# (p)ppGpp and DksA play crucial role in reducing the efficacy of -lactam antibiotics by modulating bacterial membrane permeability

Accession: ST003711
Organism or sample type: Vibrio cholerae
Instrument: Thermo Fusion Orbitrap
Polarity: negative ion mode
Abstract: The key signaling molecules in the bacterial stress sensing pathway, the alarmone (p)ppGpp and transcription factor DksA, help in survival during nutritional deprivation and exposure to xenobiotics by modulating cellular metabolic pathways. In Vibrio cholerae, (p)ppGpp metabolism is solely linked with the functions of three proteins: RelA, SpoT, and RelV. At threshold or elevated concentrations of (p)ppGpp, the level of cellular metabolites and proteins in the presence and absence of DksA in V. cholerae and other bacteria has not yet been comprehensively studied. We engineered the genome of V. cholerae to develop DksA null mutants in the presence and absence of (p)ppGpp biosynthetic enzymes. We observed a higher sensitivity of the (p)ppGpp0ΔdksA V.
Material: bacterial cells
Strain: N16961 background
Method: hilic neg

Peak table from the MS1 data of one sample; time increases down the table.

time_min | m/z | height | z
3.30 | 167.8366 | 5.7e3 | -
3.30 | 719.9994 | 5.3e3 | -
3.33 | 490.8686 | 5.2e4 | 1
3.33 | 450.9155 | 4.0e4 | 1
3.33 | 647.0610 | 2.7e4 | -
3.33 | 564.8012 | 2.5e4 | -
3.33 | 868.8598 | 1.2e4 | -
3.33 | 415.9423 | 1.2e4 | -
3.33 | 445.1214 | 1.0e4 | -
3.33 | 722.9911 | 9.7e3 | -
3.33 | 436.9386 | 8.9e3 | -
3.33 | 602.7753 | 7.9e3 | -
3.33 | 134.8659 | 6.4e3 | -
3.33 | 85.9994 | 4.8e3 | -
3.35 | 398.9649 | 2.5e4 | -
3.35 | 160.0614 | 2.3e4 | -
3.35 | 254.0801 | 1.7e4 | -
3.35 | 566.7985 | 1.6e4 | -
3.35 | 548.8272 | 1.0e4 | -
3.35 | 397.0801 | 1.0e4 | -
3.35 | 646.0675 | 1.0e4 | -
3.35 | 706.9988 | 8.8e3 | -
3.35 | 714.6637 | 8.4e3 | -
3.35 | 528.8426 | 8.1e3 | -
3.35 | 399.0772 | 7.3e3 | -
3.35 | 306.0446 | 6.6e3 | -
3.35 | 216.0878 | 6.5e3 | -
3.35 | 267.0289 | 6.2e3 | -
3.35 | 112.9991 | 5.8e3 | -
3.35 | 453.9162 | 5.5e3 | -
3.35 | 624.7570 | 5.3e3 | -
3.38 | 718.9967 | 2.3e4 | -
3.38 | 758.9496 | 1.8e4 | -
3.38 | 440.9805 | 1.3e4 | -
3.38 | 796.9050 | 1.2e4 | -
3.38 | 512.9158 | 1.0e4 | -
3.38 | 687.0138 | 9.9e3 | -
3.38 | 546.8302 | 8.4e3 | -
3.38 | 345.0014 | 8.2e3 | -
3.38 | 834.8793 | 6.9e3 | -
3.38 | 721.9969 | 6.1e3 | -
3.38 | 477.9344 | 5.4e3 | -
3.38 | 596.8774 | 5.4e3 | -
3.38 | 350.0800 | 5.2e3 | -
3.38 | 642.7287 | 5.0e3 | -
3.41 | 720.9754 | 2.5e4 | -
3.41 | 426.9648 | 1.4e4 | -
3.41 | 832.8825 | 8.4e3 | -
3.41 | 434.9415 | 7.1e3 | -
3.41 | 357.2145 | 7.0e3 | -
3.41 | 476.8919 | 6.8e3 | -
3.41 | 866.8617 | 5.6e3 | -
3.41 | 147.0661 | 5.2e3 | -
3.44 | 438.9832 | 2.2e4 | -
3.44 | 304.0476 | 2.1e4 | -
3.44 | 368.0252 | 2.0e4 | -
3.44 | 756.9522 | 1.7e4 | -
3.44 | 434.9964 | 1.7e4 | -
3.44 | 667.0458 | 9.9e3 | -
3.44 | 640.7310 | 9.5e3 | -
3.44 | 742.9754 | 8.8e3 | -
3.44 | 731.0045 | 8.2e3 | -
3.44 | 185.0568 | 8.0e3 | -
3.44 | 794.9267 | 7.6e3 | -
3.44 | 780.9316 | 5.8e3 | -
3.44 | 352.0512 | 5.5e3 | -
3.47 | 645.0639 | 4.0e4 | -
3.47 | 335.0611 | 2.6e4 | -
3.47 | 454.9099 | 1.7e4 | -
3.47 | 267.0236 | 1.2e4 | -
3.47 | 380.9773 | 1.0e4 | -
3.47 | 870.8574 | 1.0e4 | -
3.47 | 408.9937 | 9.3e3 | -
3.47 | 508.9290 | 7.3e3 | -
3.47 | 740.9782 | 7.1e3 | -
3.47 | 951.1005 | 6.9e3 | -
3.47 | 124.0402 | 6.3e3 | -
3.47 | 816.9074 | 5.4e3 | -
3.47 | 698.6897 | 5.3e3 | -
3.47 | 136.8630 | 5.0e3 | -
3.50 | 449.0121 | 3.1e4 | -
3.50 | 152.9957 | 2.3e4 | -
3.50 | 331.0726 | 1.7e4 | -
3.50 | 367.0488 | 1.6e4 | -
3.50 | 344.0068 | 1.4e4 | -
3.50 | 269.0738 | 1.2e4 | -
3.50 | 760.9471 | 1.1e4 | -
3.50 | 532.9735 | 8.2e3 | -
3.50 | 721.9785 | 7.9e3 | -
3.50 | 265.9196 | 7.9e3 | -
3.50 | 268.2354 | 7.9e3 | -
3.50 | 340.0723 | 7.7e3 | -
3.50 | 710.0388 | 6.4e3 | -
3.50 | 379.9835 | 5.8e3 | -
3.50 | 796.9244 | 5.7e3 | -
3.50 | 716.6614 | 5.7e3 | -
3.50 | 342.0033 | 5.6e3 | -
3.50 | 588.8458 | 5.6e3 | -
3.50 | 104.9537 | 4.9e3 | -
3.53 | 683.0197 | 4.6e4 | 1
3.53 | 722.9729 | 2.4e4 | 1
3.53 | 649.0404 | 2.2e4 | 1
3.53 | 631.0691 | 1.5e4 | -
3.53 | 267.1284 | 1.4e4 | -
3.53 | 574.1315 | 8.4e3 | -
3.53 | 778.9343 | 6.9e3 | -
3.53 | 524.9421 | 6.7e3 | -
3.53 | 358.1985 | 5.1e3 | -
3.53 | 830.8844 | 4.8e3 | -
3.56 | 424.9677 | 3.3e4 | 1
3.56 | 349.0767 | 3.0e4 | -
3.56 | 173.0819 | 2.1e4 | -
3.56 | 327.0293 | 1.9e4 | -
3.56 | 593.1130 | 1.2e4 | -
3.56 | 648.0463 | 1.2e4 | -
3.56 | 267.0328 | 1.0e4 | -
3.56 | 705.0018 | 9.8e3 | -
3.56 | 514.9131 | 8.0e3 | -
3.56 | 265.9156 | 7.6e3 | -
3.56 | 268.2393 | 7.4e3 | -
3.56 | 906.8149 | 6.4e3 | -
3.56 | 515.8903 | 5.6e3 | -
3.56 | 336.0643 | 4.9e3 | -
3.56 | 494.8635 | 4.9e3 | -
3.56 | 267.2331 | 4.8e3 | -
3.59 | 609.0873 | 5.6e4 | 1
3.59 | 325.0323 | 4.9e4 | -
3.59 | 133.0152 | 1.9e4 | -
3.59 | 877.1682 | 1.8e4 | 1
3.59 | 671.0877 | 1.2e4 | -
3.59 | 557.1362 | 1.1e4 | -
3.59 | 222.0633 | 6.8e3 | -
3.59 | 915.1238 | 6.8e3 | -
3.59 | 598.1503 | 6.6e3 | -
3.59 | 506.9705 | 5.9e3 | -
3.59 | 85.0041 | 4.9e3 | -
3.62 | 463.0278 | 1.4e4 | -
3.62 | 657.0720 | 1.2e4 | -
3.62 | 346.9997 | 8.2e3 | -
3.62 | 423.0093 | 7.6e3 | -
3.62 | 361.0091 | 6.2e3 | -
3.65 | 647.0430 | 4.3e4 | -
3.65 | 456.0790 | 1.9e4 | -
3.65 | 267.0207 | 1.9e4 | -
3.65 | 522.9447 | 1.5e4 | -
3.65 | 492.0558 | 1.3e4 | -
3.65 | 185.1547 | 9.1e3 | -
3.65 | 530.0292 | 8.3e3 | -
3.65 | 841.1909 | 8.1e3 | -
3.65 | 639.9210 | 7.8e3 | -
3.65 | 794.9078 | 7.7e3 | -
3.65 | 633.0663 | 7.0e3 | -
3.65 | 834.0691 | 7.0e3 | -
3.65 | 669.0428 | 6.5e3 | -
3.65 | 605.9416 | 5.0e3 | -
3.68 | 565.9885 | 2.5e4 | -
3.68 | 603.9622 | 1.4e4 | -
3.68 | 418.1232 | 1.3e4 | -
3.68 | 530.0118 | 1.2e4 | -
3.68 | 715.8508 | 1.1e4 | -
3.68 | 187.0611 | 1.1e4 | -
3.68 | 282.0847 | 5.0e3 | -
3.71 | 378.9801 | 4.9e4 | -
3.71 | 231.1351 | 4.4e4 | 1
3.71 | 567.9855 | 1.9e4 | -
3.71 | 601.9651 | 1.4e4 | -
3.71 | 528.0324 | 1.3e4 | -
3.71 | 262.0393 | 9.9e3 | -
3.71 | 603.9445 | 6.3e3 | -
3.71 | 605.9594 | 6.2e3 | -
3.71 | 713.8532 | 6.0e3 | -
3.74 | 187.0975 | 2.3e4 | -
3.74 | 641.9183 | 1.1e4 | -
3.74 | 159.0298 | 9.3e3 | -
3.74 | 717.8481 | 6.3e3 | -
3.77 | 296.1002 | 1.7e4 | -
3.77 | 248.0193 | 1.6e4 | -
3.77 | 248.9735 | 9.0e3 | -
3.77 | 224.9783 | 4.8e3 | -
3.80 | 225.9719 | 1.5e4 | -
3.80 | 115.9205 | 1.1e4 | -
3.80 | 373.8373 | 9.3e3 | -
3.80 | 309.9337 | 8.3e3 | -
3.80 | 180.0162 | 7.5e3 | -
3.80 | 707.5420 | 7.4e3 | -
3.80 | 447.7698 | 5.2e3 | -
3.80 | 420.2507 | 5.2e3 | -
3.83 | 297.9074 | 4.1e4 | -
3.83 | 333.8842 | 4.1e4 | -
3.83 | 234.0036 | 2.7e4 | -
3.83 | 259.9516 | 2.3e4 | -
3.83 | 317.9102 | 2.2e4 | -
3.83 | 319.9073 | 2.0e4 | -
3.83 | 307.9362 | 1.7e4 | -
3.83 | 216.0514 | 1.4e4 | -
3.83 | 208.0008 | 1.3e4 | -
3.83 | 281.9335 | 1.1e4 | -
3.83 | 245.9746 | 1.1e4 | -
3.83 | 371.8399 | 8.9e3 | -
3.83 | 336.1585 | 8.6e3 | -
3.83 | 317.9651 | 7.0e3 | -
3.83 | 218.0296 | 6.5e3 | -
3.83 | 213.0379 | 6.1e3 | -
3.83 | 633.6089 | 6.0e3 | -
3.83 | 160.9113 | 5.7e3 | -
3.83 | 196.0476 | 5.0e3 | -
3.86 | 335.8813 | 4.9e4 | -
3.86 | 223.9748 | 4.9e4 | -
3.86 | 299.9046 | 3.2e4 | -
3.86 | 304.0342 | 2.2e4 | -
3.86 | 237.0916 | 1.8e4 | -
3.86 | 337.8786 | 1.7e4 | -
3.86 | 151.0389 | 1.7e4 | -
3.86 | 243.9775 | 1.6e4 | -
3.86 | 164.8393 | 1.0e4 | -
3.86 | 560.8633 | 9.6e3 | -
3.86 | 283.9306 | 9.2e3 | -
3.86 | 208.0476 | 8.6e3 | -
3.86 | 321.9044 | 8.0e3 | -
3.86 | 154.0369 | 6.8e3 | -
3.86 | 209.8535 | 6.6e3 | -
3.86 | 705.5444 | 6.5e3 | -
3.86 | 324.9138 | 6.1e3 | -
3.86 | 521.7023 | 5.7e3 | -
3.86 | 709.5387 | 5.6e3 | -
3.86 | 232.0453 | 5.5e3 | -
3.86 | 200.1737 | 5.3e3 | -
3.89 | 261.9486 | 1.5e4 | -
3.89 | 691.5676 | 5.9e3 | -
3.89 | 211.1340 | 5.1e3 | -
3.89 | 141.0556 | 5.1e3 | -
3.89 | 254.9681 | 4.8e3 | -
3.89 | 435.6460 | 4.8e3 | -
3.92 | 188.0158 | 3.0e4 | -
3.92 | 267.0930 | 9.3e3 | -
3.92 | 385.1007 | 8.1e3 | -
3.92 | 117.0333 | 5.2e3 | -
3.92 | 243.0277 | 4.8e3 | -
3.95 | 302.8405 | 3.1e4 | -
3.95 | 338.8172 | 1.7e4 | -
3.95 | 181.0479 | 1.4e4 | -
3.95 | 436.7289 | 1.1e4 | -
3.95 | 342.8118 | 8.8e3 | -
3.95 | 182.0319 | 7.5e3 | -
3.95 | 600.5682 | 7.3e3 | -
3.95 | 438.7263 | 7.1e3 | -
3.95 | 108.0214 | 6.6e3 | -
3.95 | 529.8198 | 5.7e3 | -
3.98 | 257.0281 | 3.1e4 | -
3.98 | 304.8378 | 2.5e4 | -
3.98 | 192.9488 | 2.3e4 | -
3.98 | 211.0013 | 2.2e4 | -
3.98 | 340.8144 | 2.1e4 | -
3.98 | 279.8581 | 1.7e4 | -
3.98 | 230.9050 | 1.6e4 | -
3.98 | 266.8818 | 1.3e4 | -
3.98 | 235.9187 | 9.5e3 | -
3.98 | 362.7964 | 9.3e3 | -
3.98 | 512.6589 | 8.5e3 | -
3.98 | 346.9346 | 8.4e3 | -
3.98 | 382.8864 | 7.6e3 | -
3.98 | 241.8843 | 7.3e3 | -
3.98 | 508.6645 | 6.8e3 | -
3.98 | 252.9524 | 6.8e3 | -
3.98 | 304.0634 | 6.7e3 | -
3.98 | 660.5244 | 6.4e3 | -
3.98 | 584.5947 | 6.2e3 | -
3.98 | 281.8551 | 5.8e3 | -
3.98 | 113.0606 | 5.5e3 | -
3.98 | 364.7937 | 4.9e3 | -
4.00 | 228.9079 | 3.9e4 | -
4.00 | 174.9779 | 3.8e4 | -
4.00 | 217.9709 | 2.6e4 | -
4.00 | 238.9367 | 2.3e4 | -
4.00 | 201.9970 | 2.2e4 | -
4.00 | 452.7030 | 2.1e4 | -
4.00 | 376.7731 | 2.0e4 | -
4.00 | 277.8610 | 1.7e4 | -
4.00 | 264.8847 | 1.5e4 | -
4.00 | 286.8666 | 1.4e4 | -
4.00 | 454.7002 | 1.4e4 | -
4.00 | 176.9750 | 1.2e4 | -
4.00 | 212.9339 | 1.2e4 | -
4.00 | 434.7317 | 1.1e4 | -
4.00 | 312.8694 | 1.0e4 | -
4.00 | 288.8637 | 9.8e3 | -
4.00 | 380.7678 | 9.7e3 | -
4.00 | 310.9579 | 8.5e3 | -
4.00 | 281.0362 | 7.5e3 | -
4.00 | 414.7471 | 6.9e3 | -
4.00 | 460.8205 | 6.5e3 | -
4.00 | 530.6304 | 6.5e3 | -
4.00 | 158.1266 | 6.3e3 | -
4.00 | 200.9807 | 6.2e3 | -
4.00 | 416.7444 | 5.3e3 | -
4.00 | 348.9138 | 5.0e3 | -
4.03 | 378.7704 | 2.4e4 | -
4.03 | 216.9447 | 1.7e4 | -
4.03 | 526.6358 | 1.5e4 | -
4.03 | 450.7058 | 1.5e4 | -
4.03 | 528.6329 | 1.2e4 | -
4.03 | 510.6614 | 9.9e3 | -
4.03 | 360.7992 | 9.7e3 | -
4.03 | 154.9751 | 8.4e3 | -
4.03 | 524.6383 | 7.5e3 | -
4.03 | 167.0210 | 6.0e3 | -
4.03 | 242.2208 | 6.0e3 | -
4.03 | 588.5891 | 5.3e3 | -
4.03 | 674.5005 | 5.2e3 | -
4.03 | 658.5268 | 5.0e3 | -
4.06 | 120.9276 | 2.6e4 | -
4.06 | 164.8391 | 1.2e4 | -
4.06 | 306.8353 | 9.3e3 | -
4.06 | 327.0949 | 8.6e3 | -
4.06 | 602.5656 | 8.6e3 | -
4.06 | 676.4979 | 5.5e3 | -
4.09 | 162.8422 | 2.0e4 | -
4.09 | 173.0567 | 1.4e4 | -
4.09 | 266.7961 | 1.3e4 | -
4.09 | 586.5915 | 6.5e3 | -
4.09 | 155.0461 | 6.4e3 | -
4.09 | 501.8502 | 5.6e3 | -
4.09 | 298.7520 | 5.3e3 | -
4.09 | 414.8506 | 5.2e3 | -
4.12 | 316.7230 | 3.8e4 | -
4.12 | 296.0737 | 1.0e4 | -
4.12 | 104.9537 | 7.7e3 | -
4.12 | 364.7731 | 7.0e3 | -
4.12 | 160.9354 | 5.7e3 | -
4.12 | 408.9465 | 5.2e3 | -
4.12 | 968.1409 | 5.0e3 | -
4.12 | 565.5400 | 5.0e3 | -
4.12 | 291.0276 | 4.8e3 | -
4.15 | 257.8193 | 5.5e4 | -
4.15 | 302.0995 | 2.9e4 | -
4.15 | 240.7933 | 1.7e4 | -
4.15 | 164.8394 | 1.5e4 | -
4.15 | 149.0454 | 1.2e4 | -
4.15 | 276.8249 | 1.1e4 | -
4.15 | 250.9732 | 1.0e4 | -
4.15 | 178.0438 | 9.1e3 | -
4.15 | 72.0089 | 7.4e3 | -
4.15 | 310.8982 | 6.5e3 | -
4.15 | 166.8344 | 6.2e3 | -
4.15 | 398.8464 | 5.4e3 | -
4.15 | 281.0556 | 5.4e3 | -
4.15 | 345.7393 | 5.1e3 | -
4.18 | 119.9468 | 4.3e4 | -
4.18 | 288.0839 | 2.8e4 | -
4.18 | 121.9439 | 1.4e4 | -
4.18 | 178.0370 | 1.1e4 | -
4.18 | 290.8406 | 1.1e4 | -
4.18 | 140.9860 | 8.5e3 | -
4.18 | 380.8894 | 8.0e3 | -
4.18 | 187.1088 | 6.8e3 | -
4.18 | 314.8851 | 6.0e3 | -
4.18 | 173.0042 | 5.4e3 | -
4.18 | 102.0640 | 5.1e3 | -
4.21 | 152.0352 | 3.1e4 | -
4.21 | 146.9658 | 2.4e4 | -
4.21 | 102.9567 | 2.1e4 | -
4.21 | 233.0780 | 1.7e4 | -
4.21 | 168.8575 | 9.4e3 | -
4.21 | 278.8222 | 9.1e3 | -
4.21 | 153.0304 | 8.2e3 | -
4.21 | 342.7259 | 7.7e3 | -
4.21 | 143.0461 | 7.4e3 | -
4.21 | 343.7420 | 7.4e3 | -
4.21 | 374.8019 | 6.9e3 | -
4.21 | 156.0665 | 6.0e3 | -
4.21 | 145.9496 | 5.8e3 | -
4.21 | 344.1829 | 5.6e3 | -
4.21 | 331.1497 | 5.3e3 | -
4.21 | 350.7574 | 5.2e3 | -
4.24 | 135.9208 | 5.0e4 | -
4.24 | 427.9175 | 1.6e4 | -
4.24 | 359.7161 | 1.4e4 | -
4.24 | 425.9204 | 1.3e4 | -
4.24 | 96.9219 | 1.0e4 | -
4.24 | 234.1582 | 8.6e3 | -
4.24 | 306.0581 | 7.9e3 | -
4.24 | 366.7704 | 7.6e3 | -
4.24 | 429.9148 | 7.5e3 | -
4.24 | 93.0092 | 5.5e3 | -
4.24 | 258.8191 | 5.1e3 | -
4.27 | 162.9398 | 1.4e4 | -
4.27 | 305.0741 | 9.4e3 | -
4.27 | 292.8378 | 9.3e3 | -
4.27 | 990.1058 | 8.7e3 | -
4.27 | 282.8090 | 8.0e3 | -
4.27 | 127.0147 | 7.4e3 | -
4.27 | 286.8537 | 7.1e3 | -
4.27 | 120.9287 | 6.1e3 | -
4.27 | 180.0526 | 6.0e3 | -
4.27 | 670.4130 | 5.8e3 | -
4.27 | 252.8193 | 5.3e3 | -
4.27 | 298.1565 | 4.8e3 | -
4.30 | 182.8345 | 3.5e4 | -
4.30 | 300.8694 | 1.5e4 | -
4.30 | 268.7933 | 1.3e4 | -
